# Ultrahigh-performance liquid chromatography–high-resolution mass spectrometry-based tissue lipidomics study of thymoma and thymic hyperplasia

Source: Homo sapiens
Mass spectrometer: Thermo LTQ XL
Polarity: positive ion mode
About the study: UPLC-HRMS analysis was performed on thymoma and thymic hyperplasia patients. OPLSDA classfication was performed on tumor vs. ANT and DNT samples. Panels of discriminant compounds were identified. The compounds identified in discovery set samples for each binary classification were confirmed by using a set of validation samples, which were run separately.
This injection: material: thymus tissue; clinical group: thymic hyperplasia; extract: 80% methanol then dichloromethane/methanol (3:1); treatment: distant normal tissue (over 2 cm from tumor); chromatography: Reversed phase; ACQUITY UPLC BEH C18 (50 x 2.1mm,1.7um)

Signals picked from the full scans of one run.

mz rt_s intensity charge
429.363 483 5.1e3 -
1076.029 484 7.2e3 1
296.186 484 4.1e3 -
676.679 484 3.8e3 -
576.474 484 3.8e3 -
560.500 485 1.6e4 1
921.858 485 1.5e4 1
538.535 485 5.6e3 -
539.510 485 4.0e3 -
538.481 485 3.0e3 -
384.338 486 1.3e4 1
198.295 486 1.2e4 -
734.510 486 1.1e4 -
722.510 486 1.0e4 1
734.624 486 9.5e3 -
744.575 486 8.7e3 -
429.379 486 4.6e3 -
429.435 486 3.3e3 -
145.017 486 3.2e3 -
818.521 486 3.1e3 -
734.550 487 2.9e4 -
735.599 487 1.0e4 -
385.343 487 7.5e3 -
757.553 487 6.1e3 -
734.669 487 4.5e3 -
187.047 487 4.2e3 -
788.504 487 2.9e3 -
541.529 487 2.7e3 -
198.377 487 2.6e3 -
429.416 488 1.3e4 1
636.555 488 7.5e3 -
183.645 488 6.6e3 -
700.499 488 5.2e3 -
770.587 488 4.0e3 -
241.511 488 3.4e3 -
183.896 488 3.3e3 -
229.199 488 2.7e3 -
524.657 488 2.6e3 -
780.588 489 6.9e3 -
798.598 489 6.1e3 -
724.547 489 5.6e3 -
736.553 489 4.5e3 -
520.497 489 4.5e3 -
384.319 489 4.1e3 -
386.761 489 3.6e3 -
816.495 489 3.4e3 -
735.628 489 3.3e3 -
508.580 490 7.8e3 1
338.331 490 6.9e3 -
742.546 490 3.9e3 -
384.372 490 3.9e3 -
756.550 491 1.2e4 -
734.631 491 1.1e4 1
735.511 491 5.2e3 -
734.465 491 5.1e3 -
734.688 491 4.8e3 -
730.538 491 4.6e3 -
231.117 491 3.7e3 -
734.600 491 3.0e4 1
734.539 491 2.1e4 1
429.419 491 1.3e4 -
735.539 491 9.3e3 -
680.496 491 5.7e3 -
429.344 491 4.8e3 -
781.593 491 3.8e3 -
551.302 491 3.4e3 -
685.437 491 3.3e3 -
352.321 491 3.0e3 -
760.548 492 2.0e4 -
734.614 492 1.1e4 1
734.519 492 9.4e3 1
383.335 492 3.5e3 -
792.552 493 3.3e4 1
768.552 493 1.0e4 1
339.332 493 4.2e3 -
749.530 493 4.1e3 -
429.367 493 3.9e3 -
157.134 493 3.4e3 -
200.166 494 9.2e3 -
760.743 494 3.9e3 -
166.086 494 3.7e3 -
256.264 494 3.4e3 -
760.653 495 1.1e4 1
760.683 495 7.6e3 -
760.492 495 7.6e3 1
736.596 495 5.7e3 -
300.202 495 3.6e3 -
573.445 495 3.1e3 -
820.619 495 2.8e3 -
564.535 496 3.0e4 1
760.621 496 3.0e4 1
782.566 496 2.7e4 1
760.536 496 1.6e4 1
760.643 496 1.5e4 1
198.295 496 1.3e4 -
760.515 496 1.1e4 1
760.665 496 1.0e4 1
789.667 496 9.3e3 -
609.592 496 6.1e3 -
734.530 496 5.9e3 -
384.328 496 5.4e3 -
760.711 496 5.3e3 -
800.641 496 5.2e3 -
618.259 496 3.2e3 -
111.055 496 2.9e3 -
876.552 497 8.3e3 1
844.536 497 6.1e3 1
798.538 497 5.3e3 -
848.556 497 4.8e3 -
338.319 497 3.6e3 -
761.615 498 1.6e4 -
399.769 498 6.6e3 -
429.347 498 5.4e3 -
966.030 498 4.1e3 -
810.532 498 4.0e3 -
190.400 498 3.9e3 -
424.778 498 3.9e3 -
944.540 498 3.7e3 -
315.441 498 3.2e3 -
190.149 499 9.2e3 -
916.546 499 4.0e3 -
794.569 499 3.7e3 -
760.813 499 3.2e3 -
132.065 499 2.8e3 -
761.562 500 1.5e4 -
761.505 500 4.0e3 -
428.384 500 3.9e3 -
738.543 501 1.5e4 -
100.075 501 4.0e3 -
385.360 501 3.2e3 -
788.543 501 3.1e3 -
703.573 501 2.7e3 -
241.515 501 2.7e3 -
757.621 502 1.8e4 1
760.539 502 1.1e4 -
832.580 502 1.0e4 1
639.495 502 9.3e3 1
655.469 502 6.4e3 -
760.468 502 5.4e3 -
761.529 502 5.2e3 -
202.653 502 5.0e3 -
966.051 502 4.9e3 -
198.216 502 3.0e3 -
761.624 503 1.3e4 -
429.419 503 9.2e3 -
760.503 503 8.6e3 -
772.609 503 6.4e3 -
926.571 503 3.6e3 -
315.448 503 3.6e3 -
810.549 504 5.5e3 1
151.062 504 3.2e3 -
452.482 505 2.6e4 1
810.578 505 1.5e4 -
429.391 505 8.9e3 1
675.676 505 4.7e3 -
212.149 505 3.0e3 -
284.332 505 2.6e3 -
198.293 506 1.1e4 -
429.358 506 6.3e3 -
521.510 506 3.4e3 -
284.295 506 3.3e3 -
131.118 506 2.7e3 -
146.081 506 2.6e3 -
338.329 507 5.4e3 -
413.381 507 3.4e3 -
184.073 507 3.4e3 -
429.366 508 7.4e3 -
205.075 508 5.1e3 -
810.523 508 5.1e3 -
810.675 508 4.3e3 -
274.018 508 2.7e3 -
810.649 509 9.5e3 -
832.595 509 3.1e3 -
608.524 510 2.5e4 1
236.113 510 5.1e3 -
429.436 510 4.8e3 -
753.564 510 4.4e3 -
760.482 510 2.8e3 -
809.650 511 4.5e3 -
430.420 511 3.5e3 -
639.501 511 3.4e3 -
141.138 511 2.8e3 -
700.506 511 2.7e3 -
180.081 512 4.5e3 -
471.416 512 3.8e3 -
384.318 512 3.5e3 -
722.509 512 3.4e3 -
111.055 512 3.1e3 -
141.113 513 5.0e3 -
384.370 513 4.9e3 -
636.557 513 4.5e3 1
734.628 513 4.0e3 -
780.633 513 4.0e3 -
782.606 513 3.8e3 -
383.399 513 3.5e3 -
734.510 513 3.4e3 -
787.634 513 3.0e3 -
130.122 513 3.0e3 -
117.138 513 2.9e3 -
413.266 513 2.6e3 -
